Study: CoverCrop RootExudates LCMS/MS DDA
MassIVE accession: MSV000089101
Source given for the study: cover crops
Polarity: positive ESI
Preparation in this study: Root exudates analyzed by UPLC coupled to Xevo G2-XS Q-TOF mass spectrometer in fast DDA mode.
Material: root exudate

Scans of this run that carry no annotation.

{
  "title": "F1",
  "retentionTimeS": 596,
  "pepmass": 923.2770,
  "masses": [117.0525, 117.0892, 119.1005, 175.1285, 291.2218, 292.2185, 438.2410, 512.0926, 558.3525, 569.3174, 603.8927, 604.9387, 680.1903, 727.5809, 770.0630, 798.0191, 825.5070, 836.9760, 847.9125, 856.3185, 859.4553, 862.3386, 869.2483, 876.5326, 908.7425, 915.4631, 918.4909, 923.2700],
  "heights": [7, 6, 7, 5, 8, 5, 5, 9, 5, 6, 5, 6, 8, 7, 20, 6, 5, 5, 6, 13, 12, 5, 7, 6, 6, 6, 10, 100]
}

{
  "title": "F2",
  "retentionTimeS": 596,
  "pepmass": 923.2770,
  "masses": [117.0928, 139.0667, 147.1052, 174.1192, 215.1669, 265.1099, 292.2039, 408.3014, 459.5510, 471.1658, 476.2678, 518.7604, 569.3930, 657.4929, 684.1658, 713.2910, 770.4631, 791.2016, 794.9807, 808.2842, 820.4605, 840.9471, 856.5555, 856.7046, 864.3839, 877.3408, 879.1144, 881.9688, 884.1835, 885.3593, 898.4918, 900.5075, 901.9997, 907.6550, 907.6837, 923.2714],
  "heights": [16, 6, 13, 5, 5, 12, 17, 6, 7, 6, 5, 5, 18, 15, 5, 7, 5, 6, 5, 6, 5, 6, 5, 6, 7, 6, 7, 6, 6, 9, 5, 12, 10, 5, 6, 100]
}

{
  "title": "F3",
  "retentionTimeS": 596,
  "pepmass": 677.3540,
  "masses": [100.1165, 107.0109, 163.0727, 169.1223, 173.0977, 259.8806, 267.0548, 293.9604, 356.1458, 399.2543, 407.6969, 411.2216, 417.1895, 432.2102, 442.1837, 447.2121, 476.0743, 526.7476, 533.3005, 549.3820, 560.3708, 565.2589, 577.9763, 578.0769, 578.2071, 585.3105, 604.3778, 618.4037, 633.8297, 641.7590, 659.4783],
  "heights": [100, 23, 29, 34, 56, 25, 23, 23, 45, 23, 25, 27, 70, 38, 31, 27, 23, 39, 23, 27, 27, 43, 23, 26, 36, 34, 42, 25, 26, 32, 26]
}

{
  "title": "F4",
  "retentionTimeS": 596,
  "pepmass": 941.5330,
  "masses": [133.9637, 157.0988, 232.1573, 246.1337, 397.7623, 477.2334, 591.4893, 599.1846, 632.2919, 690.2781, 690.6583, 691.3279, 713.3750, 724.2455, 732.6945, 737.8287, 739.3712, 759.3815, 775.7490, 785.3868, 788.4049, 819.6937, 838.8137, 852.4073, 854.3484, 855.6635, 863.5839, 869.5427, 883.3768, 906.5401, 929.8304, 938.4282, 941.5236],
  "heights": [4, 8, 3, 4, 3, 3, 3, 3, 3, 4, 3, 4, 6, 3, 3, 4, 4, 6, 4, 5, 5, 4, 3, 4, 3, 4, 3, 4, 4, 4, 3, 5, 100]
}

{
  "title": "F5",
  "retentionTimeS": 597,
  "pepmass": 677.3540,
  "masses": [171.1041, 207.1327, 229.1097, 253.1435, 277.2170, 291.1561, 313.2107, 355.1961, 371.1690, 372.1704, 399.1672, 405.2276, 410.1504, 460.7706, 466.1576, 472.3259, 474.1440, 495.2725, 527.3187, 531.2297, 596.9369, 601.3226, 602.2981, 621.3165, 636.4178, 655.8281, 658.6314, 659.3987, 661.3699],
  "heights": [35, 37, 52, 35, 39, 37, 33, 33, 48, 33, 33, 39, 46, 52, 87, 35, 44, 44, 39, 35, 100, 33, 39, 48, 89, 72, 48, 48, 43]
}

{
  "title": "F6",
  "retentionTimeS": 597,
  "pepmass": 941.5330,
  "masses": [205.1278, 337.2314, 426.3111, 479.2539, 532.2220, 559.1909, 579.7751, 679.3566, 681.3304, 708.1052, 713.3525, 719.8652, 758.3162, 773.3273, 793.5460, 804.1032, 810.8535, 825.7633, 843.2578, 854.9590, 855.7531, 860.9843, 861.0143, 904.4800, 908.5450, 913.7844, 923.6927, 926.7606, 929.4533, 930.8542, 934.4757, 937.1434, 941.5245],
  "heights": [3, 4, 3, 6, 4, 3, 7, 8, 4, 3, 5, 5, 4, 3, 11, 6, 5, 4, 3, 4, 3, 3, 3, 4, 3, 3, 5, 3, 3, 3, 6, 3, 100]
}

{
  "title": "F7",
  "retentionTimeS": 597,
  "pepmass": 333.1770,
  "masses": [128.0622, 143.0858, 144.0921, 157.1033, 158.1084, 171.0822, 171.1131, 171.1212, 172.0859, 185.1036, 213.1643, 213.1759, 223.1526, 241.1590, 269.1568],
  "heights": [6, 100, 6, 35, 5, 25, 4, 5, 4, 4, 12, 4, 3, 11, 3]
}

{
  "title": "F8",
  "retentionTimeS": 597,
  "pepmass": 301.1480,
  "masses": [91.0540, 105.0715, 115.0553, 128.0582, 128.0653, 143.0859, 144.0910, 157.1020, 157.1139, 158.1023, 171.0819, 171.1174, 172.0782, 185.0989, 213.1669, 223.1470, 241.1649],
  "heights": [4, 5, 4, 7, 16, 100, 7, 28, 4, 6, 13, 15, 4, 4, 4, 3, 4]
}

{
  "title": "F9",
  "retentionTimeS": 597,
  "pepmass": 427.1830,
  "masses": [123.0411, 222.0879, 225.1060, 324.3260, 325.3317, 341.2031, 387.2797],
  "heights": [5, 4, 5, 100, 12, 10, 6]
}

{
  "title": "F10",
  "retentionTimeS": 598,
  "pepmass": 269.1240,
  "masses": [69.0659, 72.0782, 77.0394, 81.0720, 91.0515, 91.0580, 98.0067, 105.0663, 105.0727, 109.1126, 111.9714, 127.0630, 128.0616, 129.0777, 134.9768, 135.0734, 136.1093, 140.9342, 143.0857, 145.1012, 146.1000, 157.0636, 157.0956, 157.1040, 166.0753, 171.0782, 171.0878, 172.0889, 173.0928, 181.1058, 185.0933, 185.1037, 186.8863, 199.1500, 211.0970, 241.0866],
  "heights": [6, 6, 4, 5, 13, 12, 10, 6, 9, 8, 5, 4, 43, 9, 12, 4, 5, 8, 78, 8, 8, 5, 15, 19, 5, 88, 100, 22, 9, 9, 12, 19, 4, 13, 5, 4]
}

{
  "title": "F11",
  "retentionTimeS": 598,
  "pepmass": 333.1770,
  "masses": [105.0721, 128.0625, 143.0863, 144.0902, 157.1018, 171.0812, 171.1177, 172.0857, 173.0949, 213.1607, 213.1731, 223.1515, 241.1599],
  "heights": [4, 7, 100, 5, 26, 24, 15, 4, 4, 4, 4, 8, 16]
}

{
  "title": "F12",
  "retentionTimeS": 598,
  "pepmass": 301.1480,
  "masses": [105.0715, 119.0877, 128.0598, 128.0676, 137.0993, 143.0864, 144.0931, 157.1018, 157.1161, 171.0831, 171.1162, 172.0868, 172.1178, 185.0969, 213.1655, 241.1651],
  "heights": [8, 5, 4, 9, 4, 100, 14, 25, 5, 7, 12, 6, 4, 5, 6, 5]
}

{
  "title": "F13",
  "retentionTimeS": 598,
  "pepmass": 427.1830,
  "masses": [110.0404, 126.0197, 133.1098, 146.1163, 157.0860, 162.9805, 163.0779, 163.1458, 167.0722, 167.1150, 224.1243, 225.0834, 231.1152, 234.1565, 243.8934, 250.1504, 252.1246, 254.1113, 267.1612, 268.2136, 271.9583, 275.1896, 297.1230, 324.3253, 325.3276, 345.1908, 353.2909, 359.2401, 367.2007, 382.2459, 384.2626, 386.1759, 387.2888, 399.1700, 409.1154, 410.1987],
  "heights": [10, 4, 7, 3, 5, 7, 6, 3, 4, 4, 3, 4, 4, 7, 3, 3, 6, 3, 4, 4, 6, 14, 3, 100, 32, 12, 6, 4, 3, 4, 5, 4, 3, 3, 4, 5]
}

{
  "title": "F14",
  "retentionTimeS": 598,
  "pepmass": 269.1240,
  "masses": [93.0718, 95.0870, 97.0709, 105.0685, 105.0797, 107.0883, 109.1037, 119.0864, 128.0585, 128.0665, 129.0703, 142.0743, 143.0871, 143.0987, 144.0575, 155.0853, 157.0670, 157.0976, 159.1281, 161.0626, 167.0812, 168.0984, 169.0992, 171.0806, 172.0866, 172.0956, 173.0934, 185.0935, 185.1051, 185.1329, 201.1277, 208.1352, 213.1533, 213.1634, 241.1609, 254.1689],
  "heights": [4, 9, 4, 6, 4, 7, 5, 8, 29, 35, 9, 4, 46, 8, 4, 4, 6, 11, 5, 5, 7, 6, 4, 100, 16, 6, 12, 11, 4, 4, 5, 7, 6, 10, 4, 7]
}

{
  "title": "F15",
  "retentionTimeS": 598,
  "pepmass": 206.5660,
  "masses": [81.0726, 83.0583, 84.9603, 108.0811, 119.0021, 121.0309, 124.0831, 130.0719, 134.0734, 148.0923, 148.1215, 151.0388, 178.0753, 178.0840, 193.1074],
  "heights": [6, 5, 100, 4, 5, 16, 5, 3, 3, 13, 4, 5, 3, 5, 4]
}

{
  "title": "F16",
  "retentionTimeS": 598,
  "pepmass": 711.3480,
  "masses": [74.1001, 157.1222, 225.1329, 239.0883, 277.2449, 297.2237, 318.0693, 337.2314, 349.1915, 371.1658, 381.9200, 382.1942, 399.2396, 405.8306, 447.2262, 453.5445, 504.8155, 537.3421, 539.1684, 542.0956, 593.3066, 610.8620, 626.1961, 627.3164, 630.6658, 650.3640, 651.3325, 651.3783, 671.3405, 676.4887, 688.2614, 693.5110, 694.7221, 698.8610, 711.3580],
  "heights": [1, 1, 2, 1, 1, 1, 1, 1, 1, 1, 2, 1, 1, 1, 1, 1, 1, 1, 1, 1, 1, 1, 1, 1, 1, 1, 1, 1, 1, 2, 1, 1, 1, 1, 100]
}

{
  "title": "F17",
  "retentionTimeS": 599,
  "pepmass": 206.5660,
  "masses": [83.0593, 83.0645, 84.9616, 89.9656, 93.9733, 98.9633, 117.0686, 121.0298, 123.0844, 124.0495, 124.0884, 124.0967, 124.9558, 146.1028, 148.0799, 148.0894, 149.1284, 150.9834, 165.1178, 179.0842, 188.1055],
  "heights": [8, 5, 100, 3, 3, 10, 3, 4, 5, 4, 24, 13, 4, 4, 11, 16, 5, 5, 8, 4, 4]
}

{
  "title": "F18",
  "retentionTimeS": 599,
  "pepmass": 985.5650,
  "masses": [462.3256, 542.2505, 552.1720, 669.0825, 670.4177, 673.0480, 688.3338, 703.6876, 715.1669, 735.2260, 743.4074, 803.2219, 826.4163, 831.7031, 836.4041, 855.3972, 858.8063, 863.3093, 863.8983, 904.2377, 918.2986, 930.9903, 941.5248, 960.5464, 964.0772, 979.8298],
  "heights": [35, 35, 62, 69, 33, 33, 65, 36, 33, 36, 33, 36, 38, 84, 55, 51, 38, 35, 49, 69, 35, 62, 38, 69, 33, 100]
}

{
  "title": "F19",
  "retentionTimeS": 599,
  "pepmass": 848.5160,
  "masses": [89.0604, 105.0686, 105.0740, 133.0832, 133.0888, 134.0887, 177.1129, 223.1064, 226.1459, 261.1309, 293.1914, 306.7196, 311.1821, 344.1522, 360.2318, 372.1797, 373.2160, 373.2344, 417.2591, 445.2528, 489.2819, 504.5948, 508.9939, 523.5056, 584.9659, 642.9989, 671.2989, 727.4236, 764.4113, 768.0053, 785.4307, 803.3871, 807.3234, 831.5024, 832.4915, 848.5175],
  "heights": [20, 13, 7, 7, 13, 8, 14, 7, 15, 8, 9, 7, 6, 9, 8, 12, 13, 17, 14, 8, 7, 10, 6, 16, 9, 7, 13, 11, 8, 7, 13, 9, 7, 23, 23, 100]
}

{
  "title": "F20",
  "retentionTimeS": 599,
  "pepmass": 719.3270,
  "masses": [117.0917, 256.9790, 300.1604, 301.0995, 351.2263, 369.8316, 370.2284, 371.1628, 372.1653, 372.1787, 416.1388, 453.1987, 526.3357, 527.2810, 528.2036, 556.7788, 563.3805, 571.3466, 575.3772, 582.7448, 605.9818, 625.2423, 655.7510, 675.1603, 685.4742, 702.4091, 702.5421, 719.3351],
  "heights": [3, 3, 3, 3, 3, 7, 3, 46, 9, 7, 4, 11, 4, 3, 5, 3, 4, 3, 3, 3, 4, 4, 5, 5, 3, 3, 4, 100]
}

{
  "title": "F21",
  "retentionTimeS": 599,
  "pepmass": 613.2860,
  "masses": [121.0672, 134.0906, 198.1141, 199.0919, 203.1022, 238.0449, 265.0958, 321.1310, 335.2072, 355.1903, 371.1671, 374.1875, 374.3430, 387.1339, 388.2597, 405.2090, 412.1975, 424.1368, 449.2638, 473.1267, 488.0864, 513.2715, 529.3633, 537.1678, 556.2874, 557.3196, 565.0959, 572.0482, 572.3054, 573.2200, 579.3447, 596.4092, 604.1662],
  "heights": [52, 37, 32, 31, 38, 37, 32, 35, 37, 34, 32, 43, 38, 48, 43, 38, 34, 34, 38, 35, 42, 45, 100, 45, 66, 38, 38, 42, 37, 32, 35, 51, 51]
}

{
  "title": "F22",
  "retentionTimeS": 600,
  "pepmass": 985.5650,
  "masses": [349.1804, 500.9723, 510.8362, 549.3318, 575.3155, 618.1187, 622.1676, 636.4567, 660.2998, 688.3365, 689.3483, 719.7854, 721.7754, 746.5475, 785.1265, 833.7687, 840.0887, 862.9367, 863.2313, 873.3716, 874.6940, 890.7578, 904.1919, 927.2177, 943.4512, 945.3840, 949.2430, 960.5154, 961.3750, 967.1438, 968.5142, 971.0015, 971.0964, 983.9846],
  "heights": [60, 45, 47, 38, 38, 47, 40, 100, 38, 38, 62, 38, 40, 36, 64, 49, 72, 36, 38, 43, 47, 38, 36, 49, 40, 43, 72, 45, 36, 36, 51, 77, 87, 51]
}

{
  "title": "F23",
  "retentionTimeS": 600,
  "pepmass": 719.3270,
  "masses": [189.1061, 217.0519, 237.1678, 280.2093, 313.0334, 335.1795, 371.1645, 372.1718, 372.1943, 373.1682, 402.1466, 435.2067, 441.1122, 441.2287, 445.2978, 492.1412, 502.2483, 510.2290, 521.2292, 528.7153, 548.3308, 578.2812, 591.7395, 596.0660, 598.7076, 619.9713, 635.3988, 638.3618, 639.2878, 639.3491, 677.7635, 679.1436, 679.3770, 679.4009, 685.2105, 703.3342],
  "heights": [16, 5, 5, 6, 4, 4, 100, 22, 5, 5, 5, 11, 5, 5, 4, 5, 4, 4, 4, 6, 4, 4, 4, 4, 6, 12, 4, 5, 5, 5, 10, 9, 5, 5, 5, 6]
}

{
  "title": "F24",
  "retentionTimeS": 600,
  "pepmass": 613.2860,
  "masses": [106.0732, 210.1970, 238.1150, 244.1468, 257.2510, 283.1200, 334.8539, 371.1664, 372.2098, 386.1823, 395.2947, 431.2115, 438.7585, 447.7452, 453.8678, 455.9513, 456.1401, 523.8120, 529.2827, 529.3158, 530.2817, 570.8171, 571.8149, 575.2630, 577.3488, 577.4247, 584.3690, 593.0057, 597.4149],
  "heights": [21, 28, 24, 35, 27, 27, 29, 23, 24, 28, 27, 23, 57, 34, 33, 27, 29, 72, 100, 79, 23, 27, 22, 35, 24, 31, 22, 36, 23]
}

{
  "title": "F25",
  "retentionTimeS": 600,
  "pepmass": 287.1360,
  "masses": [73.0612, 91.0601, 93.0767, 103.0529, 119.0813, 119.0902, 123.0818, 127.0497, 129.0710, 143.0848, 143.0964, 145.0998, 152.0587, 157.0652, 157.1028, 158.1091, 164.0716, 165.0194, 169.1142, 171.0800, 172.0923, 173.1398, 179.0921, 183.0791, 195.1293, 199.1401, 199.1520, 200.9748, 205.1060, 211.1095, 227.1454, 241.1934, 252.0071, 267.1723, 269.1404, 273.1423],
  "heights": [6, 16, 7, 6, 8, 9, 6, 6, 100, 54, 15, 7, 6, 7, 76, 11, 9, 7, 26, 47, 14, 8, 14, 8, 8, 7, 11, 7, 13, 13, 8, 14, 8, 8, 8, 10]
}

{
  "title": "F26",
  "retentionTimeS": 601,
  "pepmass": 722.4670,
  "masses": [133.0879, 144.0806, 166.0912, 210.1165, 244.1129, 302.2063, 359.2129, 373.2158, 375.2077, 375.2283, 408.2282, 438.7647, 451.1939, 474.1306, 485.1108, 497.2829, 529.8635, 548.2990, 548.8500, 549.2947, 549.3160, 564.5692, 567.2789, 567.7873, 568.1588, 572.3513, 595.4390, 629.3336, 641.3834, 664.3168, 679.3918, 681.3808, 682.3665, 683.3845, 714.8723, 722.4760],
  "heights": [5, 4, 2, 3, 2, 3, 2, 2, 4, 2, 3, 4, 2, 3, 3, 4, 3, 7, 2, 9, 2, 2, 2, 3, 2, 3, 2, 3, 4, 3, 4, 5, 3, 4, 3, 100]
}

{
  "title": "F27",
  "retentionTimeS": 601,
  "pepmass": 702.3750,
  "masses": [89.0554, 115.0755, 121.0654, 226.1232, 227.2065, 305.2422, 335.1956, 355.0869, 355.1057, 355.1792, 355.1927, 355.2047, 360.2124, 371.1459, 371.1678, 372.1749, 373.1671, 373.2221, 387.1396, 429.1801, 440.2091, 444.1852, 473.1010, 493.2451, 536.9854, 573.4243, 600.9685, 612.0969, 621.9431, 645.1868, 661.3687, 661.3895, 661.4332, 689.1873, 691.5655, 694.3481],
  "heights": [10, 7, 7, 9, 7, 7, 8, 9, 7, 8, 8, 8, 7, 9, 100, 14, 10, 7, 27, 7, 7, 9, 8, 11, 7, 9, 8, 13, 8, 11, 13, 10, 7, 9, 7, 10]
}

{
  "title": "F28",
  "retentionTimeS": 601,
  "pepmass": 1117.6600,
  "masses": [312.3735, 377.0494, 417.1664, 728.2773, 835.4494, 842.0356, 863.6324, 901.2335, 903.4556, 904.2010, 904.7981, 931.9135, 932.9893, 961.2784, 961.3531, 965.8284, 1006.4985, 1009.4946, 1016.0125, 1017.4630, 1027.7767, 1032.5535, 1033.4873, 1040.1062, 1041.2734, 1054.5864, 1061.0360, 1071.1985, 1073.7953, 1082.5992, 1084.1145, 1085.2151, 1098.2642, 1106.9244],
  "heights": [33, 35, 62, 52, 29, 40, 41, 54, 32, 56, 38, 32, 30, 40, 38, 38, 59, 32, 29, 36, 29, 29, 43, 86, 38, 35, 38, 29, 100, 29, 36, 30, 52, 43]
}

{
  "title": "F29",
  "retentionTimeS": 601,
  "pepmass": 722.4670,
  "masses": [105.0696, 118.0913, 144.0743, 177.0954, 188.1028, 225.1341, 226.1154, 232.1283, 278.1454, 300.1719, 311.1489, 334.3352, 337.1871, 347.1551, 347.9952, 349.1731, 365.1605, 374.2244, 388.1451, 417.1245, 442.3241, 443.3481, 450.5094, 548.2916, 589.4246, 604.7424, 627.2634, 631.7610, 634.9675, 649.1156, 661.8889, 663.4244, 680.3589, 681.3307, 702.3931, 722.4767],
  "heights": [3, 1, 2, 1, 2, 1, 2, 1, 1, 1, 1, 1, 1, 1, 1, 2, 1, 1, 2, 1, 2, 2, 1, 5, 1, 2, 2, 2, 1, 2, 5, 1, 1, 1, 1, 100]
}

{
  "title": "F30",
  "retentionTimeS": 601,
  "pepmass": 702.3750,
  "masses": [89.0599, 101.0581, 133.0941, 135.0801, 207.1473, 227.2025, 245.2313, 325.2769, 336.2354, 337.2029, 355.1712, 360.2003, 371.1524, 371.1680, 377.1503, 416.1975, 458.2173, 481.2496, 487.0742, 489.1807, 562.4944, 563.1038, 579.2981, 585.3437, 586.6107, 610.3442, 617.9832, 621.4039, 626.1860, 657.1675, 662.1980, 679.4481, 686.4681, 702.3843],
  "heights": [1, 1, 3, 1, 3, 6, 2, 1, 2, 2, 2, 2, 4, 18, 1, 2, 1, 2, 2, 2, 2, 2, 2, 1, 1, 1, 2, 1, 1, 1, 1, 1, 1, 100]
}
